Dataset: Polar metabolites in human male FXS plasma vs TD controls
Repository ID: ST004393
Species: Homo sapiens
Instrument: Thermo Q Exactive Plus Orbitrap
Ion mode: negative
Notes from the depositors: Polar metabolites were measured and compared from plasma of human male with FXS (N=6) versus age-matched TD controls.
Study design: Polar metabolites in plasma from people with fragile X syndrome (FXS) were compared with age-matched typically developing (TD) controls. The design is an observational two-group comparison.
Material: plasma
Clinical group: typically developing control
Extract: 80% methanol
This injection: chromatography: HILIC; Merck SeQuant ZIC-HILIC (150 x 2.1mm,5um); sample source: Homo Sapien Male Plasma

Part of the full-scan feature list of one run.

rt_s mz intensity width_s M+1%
440 302.683 1.2e5 6 -
440 226.976 7.7e4 6 -
441 220.776 2.6e5 9 -
441 167.030 2.0e5 6 -
441 270.982 1.8e5 7 -
441 306.678 1.6e5 5 -
441 268.929 1.2e5 7 -
441 333.859 1.1e5 13 -
441 270.927 1.0e5 7 -
441 257.939 9.8e4 20 -
442 93.033 5.7e5 19 -
442 136.032 4.1e5 7 -
442 258.982 2.5e5 10 -
442 272.980 2.1e5 7 -
442 219.087 1.2e5 7 -
442 178.814 1.0e5 10 -
442 299.125 7.2e4 10 -
444 94.924 7.4e5 6 -
444 167.028 4.8e5 9 -
444 260.980 2.7e5 7 -
444 201.801 1.6e5 21 -
444 167.090 1.5e5 9 -
444 94.983 1.1e5 7 -
444 330.029 1.9e5 8 14
444 239.003 1.3e5 6 -
444 253.019 8.7e4 6 -
445 134.894 6.7e5 24 -
445 91.029 6.3e5 11 -
445 167.014 5.2e5 14 -
445 134.864 3.9e5 21 -
445 260.998 2.9e5 7 15
445 136.891 2.2e5 23 -
445 169.833 2.0e5 23 -
445 166.061 1.6e5 6 -
445 130.956 1.5e5 10 -
445 205.159 1.4e5 57 -
445 173.008 1.3e5 14 -
445 200.057 1.2e5 6 -
445 162.077 1.1e5 9 -
445 176.046 1.0e5 6 -
